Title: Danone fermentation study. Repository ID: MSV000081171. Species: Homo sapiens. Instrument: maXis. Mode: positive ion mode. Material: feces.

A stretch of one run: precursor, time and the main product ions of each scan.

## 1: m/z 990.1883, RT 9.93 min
x=990.1871 y=100
x=987.7133 y=14
x=988.6794 y=13
x=987.2032 y=11
x=988.2133 y=8
x=986.7068 y=4
x=853.5884 y=4
x=621.4209 y=3
x=505.3324 y=3
x=795.5450 y=3
x=117.0895 y=3
x=679.4506 y=3
x=737.4995 y=2
x=503.3148 y=2
x=175.1325 y=2
x=854.5880 y=2
x=986.1990 y=2
x=115.0749 y=2
x=563.3730 y=2
x=622.4197 y=2
x=331.2264 y=1
x=680.4595 y=1
x=911.6318 y=1
x=653.5053 y=1
x=738.4869 y=1
x=447.2831 y=1
x=653.5344 y=1
x=159.1404 y=1

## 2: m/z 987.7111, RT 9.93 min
x=987.7209 y=100
x=986.1975 y=24
x=795.5346 y=23
x=679.4603 y=20
x=621.4147 y=20
x=738.5132 y=20
x=505.3318 y=19
x=911.6187 y=18
x=737.4919 y=17
x=853.5941 y=17
x=984.7264 y=16
x=985.7504 y=14
x=796.5497 y=14
x=985.2239 y=14
x=912.6472 y=13
x=157.1227 y=13
x=447.2989 y=13
x=854.5911 y=13
x=563.3719 y=12
x=87.0457 y=11
x=175.1301 y=11
x=985.7067 y=10
x=735.4955 y=10
x=965.6599 y=10
x=291.2157 y=9
x=389.2547 y=9
x=157.1031 y=9
x=186.1239 y=9

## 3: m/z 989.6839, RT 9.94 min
x=989.6840 y=100
x=987.2090 y=17
x=987.7083 y=16
x=563.3760 y=4
x=986.1883 y=3
x=679.4595 y=3
x=621.4146 y=3
x=986.7006 y=3
x=447.2924 y=2
x=505.3369 y=2
x=87.0448 y=2
x=117.0907 y=2
x=795.5517 y=2
x=737.5081 y=2
x=738.4943 y=2
x=389.2510 y=2
x=853.5814 y=2
x=988.1414 y=2
x=911.6252 y=2
x=969.6625 y=2
x=854.5850 y=2
x=99.0792 y=1
x=680.4708 y=1
x=987.5742 y=1
x=564.3762 y=1
x=175.1291 y=1
x=796.5423 y=1
x=735.4922 y=1

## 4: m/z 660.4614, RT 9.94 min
x=657.7728 y=100
x=657.4376 y=60
x=658.1082 y=46
x=117.0900 y=42
x=99.0803 y=35
x=305.8708 y=30
x=389.2574 y=29
x=267.1797 y=29
x=658.4436 y=28
x=438.2742 y=26
x=81.0292 y=24
x=233.1734 y=24
x=244.1668 y=24
x=247.8310 y=23
x=409.2674 y=21
x=621.4259 y=21
x=157.1243 y=21
x=351.2205 y=21
x=657.4958 y=20
x=186.1256 y=20
x=302.2096 y=20
x=248.1645 y=20
x=447.2902 y=19
x=175.1291 y=19
x=467.8127 y=17
x=215.1460 y=17
x=563.3832 y=16
x=438.7857 y=16

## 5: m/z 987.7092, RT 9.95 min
x=987.7101 y=100
x=505.3298 y=25
x=679.4615 y=24
x=737.5008 y=23
x=986.1937 y=22
x=853.5862 y=21
x=621.4122 y=21
x=117.0908 y=16
x=447.2953 y=15
x=563.3724 y=15
x=795.5360 y=14
x=175.1310 y=14
x=985.2329 y=13
x=738.5064 y=13
x=854.5793 y=13
x=911.6268 y=12
x=389.2481 y=11
x=503.3196 y=11
x=680.4616 y=11
x=233.1742 y=9
x=965.6693 y=9
x=622.4165 y=8
x=985.7266 y=8
x=984.7166 y=8
x=966.1721 y=7
x=969.6526 y=7
x=912.6276 y=7
x=99.0836 y=7

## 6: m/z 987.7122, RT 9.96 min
x=987.7077 y=100
x=986.1868 y=31
x=737.5080 y=22
x=87.0443 y=22
x=679.4575 y=22
x=563.3739 y=20
x=621.4190 y=19
x=911.6344 y=19
x=795.5430 y=19
x=985.2351 y=18
x=175.1324 y=18
x=505.3306 y=18
x=984.7317 y=14
x=117.0899 y=13
x=853.5844 y=13
x=389.2492 y=11
x=969.6732 y=11
x=738.5123 y=9
x=983.7062 y=9
x=680.4766 y=8
x=965.6578 y=8
x=157.1216 y=7
x=981.6807 y=7
x=331.2248 y=7
x=796.5513 y=7
x=966.6606 y=7
x=101.0971 y=7
x=854.5905 y=6

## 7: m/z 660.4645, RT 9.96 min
x=657.4455 y=100
x=657.7725 y=73
x=658.1071 y=69
x=175.1344 y=66
x=447.2900 y=55
x=99.0809 y=52
x=563.3739 y=52
x=117.0897 y=50
x=505.3340 y=48
x=247.8311 y=46
x=87.0452 y=44
x=438.2901 y=40
x=233.1744 y=37
x=81.0304 y=36
x=248.1626 y=35
x=273.1905 y=35
x=409.2686 y=31
x=621.4241 y=30
x=267.1764 y=29
x=496.3305 y=29
x=467.3100 y=26
x=389.2513 y=26
x=371.2423 y=22
x=503.3204 y=20
x=438.7850 y=20
x=244.1680 y=20
x=186.1229 y=19
x=101.0949 y=19

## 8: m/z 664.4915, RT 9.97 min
x=389.2516 y=100
x=447.2939 y=90
x=117.0912 y=88
x=247.8309 y=82
x=621.4218 y=71
x=438.2955 y=68
x=505.3374 y=67
x=563.3840 y=63
x=467.3143 y=62
x=267.1783 y=60
x=248.1635 y=54
x=81.0308 y=51
x=87.0430 y=51
x=409.2662 y=49
x=186.1256 y=44
x=331.2123 y=43
x=273.1827 y=41
x=215.1466 y=41
x=305.8730 y=38
x=175.1351 y=38
x=233.1755 y=38
x=438.7933 y=38
x=306.2064 y=34
x=525.8538 y=33
x=496.3356 y=32
x=545.3702 y=32
x=564.3806 y=32
x=561.3551 y=31

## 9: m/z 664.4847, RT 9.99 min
x=117.0901 y=100
x=505.3325 y=100
x=621.4162 y=89
x=447.2921 y=88
x=267.1750 y=82
x=99.0810 y=82
x=563.3803 y=76
x=389.2536 y=72
x=305.8719 y=68
x=467.3075 y=62
x=409.2682 y=61
x=244.1674 y=56
x=325.2174 y=52
x=525.3534 y=50
x=273.1889 y=49
x=247.8313 y=47
x=380.2469 y=47
x=215.1430 y=47
x=81.0304 y=45
x=233.1720 y=44
x=344.9012 y=43
x=186.1224 y=43
x=157.1184 y=40
x=313.1995 y=36
x=331.2156 y=36
x=409.7733 y=35
x=380.7483 y=33
x=496.8282 y=33

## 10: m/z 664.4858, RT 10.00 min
x=505.3351 y=100
x=447.2950 y=85
x=621.4160 y=81
x=389.2526 y=79
x=117.0916 y=76
x=438.2884 y=63
x=563.3731 y=63
x=99.0814 y=54
x=175.1321 y=50
x=247.8304 y=50
x=215.1479 y=48
x=325.2169 y=48
x=186.1231 y=44
x=233.1744 y=42
x=496.3287 y=41
x=305.8753 y=39
x=157.1223 y=39
x=467.3091 y=39
x=313.1965 y=38
x=496.8329 y=37
x=87.0432 y=37
x=409.2647 y=36
x=267.1775 y=36
x=306.2075 y=33
x=622.4230 y=31
x=81.0311 y=31
x=331.2065 y=29
x=302.2098 y=28

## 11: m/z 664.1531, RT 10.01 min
x=447.2905 y=100
x=186.1244 y=95
x=621.4198 y=93
x=267.1797 y=92
x=389.2552 y=84
x=117.0906 y=83
x=467.3098 y=80
x=505.3379 y=77
x=563.3777 y=71
x=99.0809 y=69
x=247.8315 y=68
x=438.2867 y=66
x=496.3289 y=65
x=409.2675 y=63
x=87.0439 y=59
x=554.3792 y=55
x=175.1345 y=54
x=81.0309 y=49
x=380.2479 y=49
x=438.7925 y=46
x=525.8546 y=43
x=325.2217 y=42
x=233.1741 y=40
x=306.2123 y=40
x=305.8693 y=40
x=286.8602 y=39
x=496.8325 y=36
x=448.2960 y=36

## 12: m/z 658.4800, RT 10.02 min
x=447.2926 y=100
x=438.2913 y=98
x=247.8327 y=84
x=117.0909 y=84
x=273.1870 y=84
x=409.2689 y=82
x=467.3084 y=82
x=267.1774 y=80
x=99.0805 y=79
x=505.3339 y=70
x=525.3519 y=70
x=305.8754 y=66
x=563.3770 y=66
x=302.2096 y=62
x=621.4175 y=62
x=351.2241 y=60
x=496.3315 y=60
x=525.8531 y=60
x=81.0311 y=55
x=186.1241 y=55
x=313.2009 y=50
x=496.8319 y=49
x=371.2429 y=48
x=157.1208 y=47
x=215.1445 y=47
x=389.2549 y=46
x=380.2498 y=44
x=583.4012 y=43

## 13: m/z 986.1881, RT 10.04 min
x=795.5502 y=100
x=87.0442 y=81
x=986.1874 y=80
x=679.4586 y=72
x=621.4218 y=65
x=563.3807 y=62
x=505.3348 y=55
x=737.5121 y=50
x=965.6599 y=49
x=966.1650 y=48
x=969.6687 y=48
x=389.2520 y=46
x=853.5959 y=44
x=447.2943 y=40
x=738.5095 y=39
x=966.6713 y=34
x=911.6317 y=34
x=331.2099 y=31
x=117.0898 y=30
x=983.7018 y=28
x=984.2053 y=28
x=796.5517 y=27
x=622.4216 y=26
x=912.6390 y=25
x=99.0793 y=24
x=680.4675 y=24
x=854.5840 y=21
x=203.1259 y=19

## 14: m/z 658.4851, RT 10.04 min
x=117.0910 y=100
x=317.1730 y=97
x=467.3101 y=78
x=81.0317 y=73
x=267.1774 y=66
x=233.1760 y=65
x=438.2902 y=65
x=447.2925 y=58
x=351.2283 y=57
x=99.0795 y=56
x=409.2704 y=54
x=389.2557 y=53
x=371.2512 y=52
x=621.4216 y=50
x=247.8321 y=48
x=505.3375 y=46
x=305.8714 y=45
x=215.1469 y=45
x=286.8590 y=44
x=273.1868 y=42
x=554.3685 y=42
x=380.7535 y=41
x=331.2097 y=40
x=380.2402 y=40
x=244.1660 y=39
x=467.8102 y=39
x=157.1097 y=38
x=175.1295 y=38

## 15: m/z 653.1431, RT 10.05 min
x=337.1052 y=100
x=338.1102 y=18
x=108.0851 y=5
x=166.1303 y=5
x=447.2966 y=5
x=157.1245 y=4
x=137.1046 y=4
x=233.1768 y=4
x=117.0905 y=4
x=505.3390 y=4
x=175.1342 y=3
x=650.4860 y=3
x=87.0444 y=3
x=101.0968 y=3
x=367.2253 y=3
x=621.4227 y=3
x=563.3673 y=3
x=253.8503 y=3
x=339.1106 y=2
x=651.5342 y=2
x=115.0761 y=2
x=186.1209 y=2
x=317.1822 y=2
x=369.2363 y=2
x=244.1700 y=2
x=119.0875 y=2
x=651.4979 y=2
x=99.0769 y=2

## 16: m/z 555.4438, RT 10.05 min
x=555.4424 y=100
x=215.1038 y=36
x=553.3495 y=32
x=513.2984 y=18
x=142.9388 y=18
x=243.1357 y=18
x=337.1058 y=17
x=531.3203 y=16
x=553.8787 y=14
x=261.1694 y=12
x=522.4684 y=11
x=242.2854 y=10
x=552.6312 y=9
x=300.0215 y=8
x=536.8906 y=8
x=553.4070 y=8
x=300.3369 y=8
x=394.2265 y=8
x=513.7887 y=7
x=283.2647 y=7
x=408.8438 y=7
x=414.4077 y=7
x=497.2420 y=7
x=319.2057 y=6
x=513.2504 y=6
x=87.0452 y=6
x=312.1457 y=6
x=493.3892 y=6

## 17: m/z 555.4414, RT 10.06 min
x=555.4422 y=100
x=553.8515 y=18
x=553.3459 y=17
x=513.2934 y=10
x=142.9392 y=9
x=514.3035 y=8
x=511.2931 y=6
x=552.4716 y=5
x=553.4074 y=5
x=203.1245 y=5
x=87.0455 y=4
x=158.1338 y=4
x=117.9615 y=4
x=264.2652 y=4
x=534.9327 y=4
x=523.4738 y=4
x=115.0733 y=4
x=144.9368 y=3
x=215.1032 y=3
x=467.3748 y=3
x=117.0936 y=3
x=184.9858 y=3
x=552.6421 y=3
x=197.1353 y=3
x=473.3641 y=3
x=536.9774 y=3
x=235.1591 y=3
x=243.1275 y=3

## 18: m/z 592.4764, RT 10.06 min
x=592.4749 y=100
x=262.2530 y=9
x=589.5668 y=6
x=590.4468 y=6
x=589.4201 y=6
x=522.3912 y=5
x=142.9377 y=5
x=590.1130 y=4
x=95.0899 y=3
x=590.0626 y=3
x=227.2075 y=3
x=521.3118 y=3
x=514.3117 y=3
x=576.3198 y=3
x=272.1330 y=3
x=366.1545 y=3
x=247.0936 y=3
x=582.5012 y=3
x=224.2355 y=3
x=282.2790 y=3
x=571.5215 y=3
x=234.1036 y=3
x=277.9065 y=2
x=473.4466 y=2
x=123.0534 y=2
x=161.1383 y=2
x=337.0973 y=2
x=194.0820 y=2

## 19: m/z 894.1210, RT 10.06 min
x=894.1228 y=100
x=891.1479 y=22
x=841.5750 y=17
x=891.6333 y=12
x=841.9258 y=11
x=891.6933 y=10
x=892.0782 y=10
x=200.1194 y=10
x=723.5522 y=9
x=892.1581 y=9
x=99.0806 y=8
x=87.0424 y=8
x=130.0538 y=8
x=842.5677 y=8
x=115.0757 y=7
x=684.4542 y=7
x=157.1250 y=7
x=554.7031 y=7
x=841.2222 y=7
x=389.2463 y=7
x=215.1676 y=7
x=365.1281 y=7
x=730.5430 y=7
x=709.6604 y=7
x=331.2104 y=7
x=438.2614 y=7
x=611.3932 y=7
x=409.2894 y=6

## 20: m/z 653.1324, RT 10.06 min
x=337.1053 y=100
x=338.1085 y=19
x=117.0918 y=7
x=175.1361 y=6
x=108.0860 y=4
x=215.1506 y=4
x=650.4894 y=3
x=291.2165 y=3
x=317.1800 y=3
x=87.0420 y=3
x=157.1217 y=3
x=389.2496 y=2

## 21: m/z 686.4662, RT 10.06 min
x=686.4616 y=100
x=667.4668 y=82
x=667.7926 y=60
x=684.5279 y=39
x=244.1696 y=35
x=668.1333 y=32
x=684.4862 y=30
x=683.5426 y=29
x=186.1268 y=22
x=616.5191 y=20
x=401.2451 y=19
x=117.0946 y=17
x=683.4395 y=16
x=87.0419 y=14
x=363.9165 y=14
x=337.1044 y=13
x=247.1593 y=13
x=115.0769 y=13
x=403.2559 y=13
x=421.2765 y=12
x=684.8035 y=12
x=408.0990 y=11
x=371.2468 y=11
x=664.4824 y=11
x=343.8739 y=10

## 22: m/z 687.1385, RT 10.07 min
x=687.1368 y=100
x=667.7964 y=64
x=685.4366 y=52
x=667.4584 y=48
x=685.5042 y=25
x=684.4888 y=21
x=668.1314 y=19
x=255.2348 y=18
x=683.5241 y=17
x=403.2434 y=16
x=679.4570 y=15
x=685.5546 y=13
x=87.0448 y=11
x=363.9181 y=10
x=447.3047 y=9
x=683.9296 y=9
x=684.5622 y=9
x=495.3315 y=8
x=684.8297 y=8
x=345.2166 y=8
x=504.3240 y=8
x=651.7688 y=7
x=161.1330 y=7
x=383.2641 y=7
x=552.9305 y=7
x=389.2523 y=7
x=424.3129 y=7
x=600.6637 y=7

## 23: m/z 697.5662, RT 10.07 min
x=697.5593 y=100
x=695.5328 y=12
x=695.9792 y=8
x=694.8107 y=5
x=243.1356 y=5
x=115.0731 y=5
x=87.0465 y=5
x=416.3062 y=4
x=667.4613 y=4
x=694.4444 y=4
x=375.1819 y=4
x=268.1691 y=4
x=694.5342 y=4
x=259.8576 y=4
x=694.5692 y=4
x=117.0918 y=4
x=621.4171 y=4
x=447.2908 y=4
x=133.1033 y=4
x=175.0942 y=4
x=353.7425 y=4
x=357.1985 y=4
x=216.9212 y=3
x=337.1129 y=3
x=486.3249 y=3
x=695.7302 y=3
x=323.1930 y=3
x=381.1090 y=3

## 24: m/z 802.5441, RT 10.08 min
x=802.5432 y=100
x=800.8884 y=25
x=800.5590 y=25
x=799.5948 y=14
x=203.1290 y=11
x=87.0448 y=10
x=783.5303 y=8
x=799.6526 y=8
x=267.8528 y=7
x=101.0975 y=6
x=215.1611 y=6
x=768.1708 y=6
x=173.1530 y=5
x=798.9023 y=5
x=385.2466 y=5
x=228.1359 y=5
x=386.2448 y=5
x=474.2811 y=5
x=798.6068 y=5
x=315.2045 y=5
x=319.1886 y=5
x=533.3278 y=5
x=423.2696 y=5
x=787.1839 y=4
x=233.1794 y=4
x=759.5375 y=4
x=797.6202 y=4
x=81.0354 y=4

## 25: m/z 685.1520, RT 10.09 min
x=117.0923 y=100
x=667.4573 y=78
x=683.5287 y=58
x=142.9397 y=56
x=389.2541 y=52
x=302.2076 y=50
x=681.5324 y=47
x=366.1423 y=46
x=679.4589 y=44
x=685.1512 y=42
x=175.1327 y=40
x=683.5859 y=38
x=438.2939 y=34
x=185.1131 y=33
x=338.1105 y=32
x=227.8179 y=31
x=660.4378 y=31
x=87.0441 y=30
x=339.1164 y=30
x=345.2130 y=30
x=677.4355 y=30
x=355.9228 y=30
x=447.2896 y=30
x=621.4283 y=30
x=81.0332 y=29
x=591.3748 y=29
x=441.3022 y=28
x=243.1586 y=28

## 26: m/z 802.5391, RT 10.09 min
x=802.5453 y=100
x=800.5426 y=40
x=800.8920 y=40
x=799.6264 y=16
x=87.0439 y=15
x=799.5585 y=13
x=799.2440 y=12
x=799.9020 y=10
x=200.1212 y=10
x=798.9102 y=10
x=305.8719 y=9
x=800.6441 y=9
x=798.6249 y=8
x=229.1396 y=8
x=203.1254 y=8
x=771.8632 y=8
x=99.0781 y=7
x=244.1352 y=7
x=207.1104 y=6
x=89.0465 y=6
x=199.1079 y=6
x=505.3384 y=6
x=735.5011 y=6
x=101.0736 y=5
x=786.6664 y=5
x=185.1234 y=5
x=223.0958 y=5
x=515.3503 y=5

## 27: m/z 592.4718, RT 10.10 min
x=592.4741 y=100
x=590.4033 y=4
x=589.5504 y=4
x=590.0757 y=3
x=523.4050 y=2
x=589.4853 y=2
x=590.3577 y=2
x=123.0474 y=2
x=227.1314 y=2
x=589.3673 y=2
x=590.5092 y=2
x=522.3917 y=2
x=513.2964 y=2
x=370.3582 y=2
x=511.2879 y=2
x=101.0696 y=2
x=589.6517 y=2
x=156.0698 y=2
x=287.6903 y=2
x=337.1023 y=2
x=188.0680 y=1
x=264.2657 y=1
x=186.1189 y=1
x=554.6608 y=1
x=158.1530 y=1
x=168.0663 y=1
x=257.0345 y=1
x=290.1719 y=1

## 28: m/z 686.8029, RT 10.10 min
x=686.8041 y=100
x=667.4523 y=11
x=684.4644 y=8
x=117.0934 y=8
x=685.1606 y=8
x=668.1168 y=7
x=185.1125 y=7
x=215.1469 y=7
x=667.7909 y=7
x=267.1738 y=6
x=401.2334 y=6
x=667.1421 y=6
x=81.0314 y=6
x=403.2392 y=5
x=596.3015 y=5
x=684.6663 y=5
x=99.0796 y=5
x=278.8356 y=5
x=389.2515 y=5
x=187.1266 y=5
x=387.2349 y=5
x=255.2309 y=5
x=472.4016 y=5
x=679.4619 y=5

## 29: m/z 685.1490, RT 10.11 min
x=682.5703 y=100
x=685.1392 y=98
x=667.4552 y=96
x=366.1447 y=88
x=81.0336 y=78
x=367.1474 y=70
x=365.1379 y=62
x=117.0914 y=60
x=525.8467 y=58
x=681.4989 y=58
x=513.3861 y=58
x=683.5082 y=55
x=399.2586 y=52
x=402.2425 y=50
x=668.1160 y=50
x=506.3412 y=47
x=681.6297 y=47
x=620.4102 y=45
x=389.2373 y=44
x=612.9179 y=43
x=682.4947 y=43
x=115.0772 y=42
x=377.2307 y=42
x=337.1074 y=41
x=342.2214 y=39
x=101.0966 y=38
x=267.1771 y=38
x=273.1788 y=38

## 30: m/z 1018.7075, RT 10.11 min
x=1018.7111 y=100
x=1016.7549 y=13
x=1016.7060 y=13
x=1016.2371 y=11
x=1015.7313 y=11
x=991.1855 y=7
x=87.0474 y=7
x=1015.6816 y=7
x=115.0771 y=6
x=990.1948 y=6
x=989.6418 y=6
x=175.1339 y=6
x=712.0085 y=5
x=1014.7230 y=5
x=989.6921 y=5
x=931.1293 y=5
x=1009.8450 y=4
x=140.0789 y=4
x=670.9883 y=4
x=802.2294 y=4
x=505.3393 y=4
x=990.6829 y=4
x=1012.3792 y=4
x=962.6527 y=4
x=329.1935 y=4
x=387.2548 y=4
x=620.4383 y=4
x=157.1206 y=3
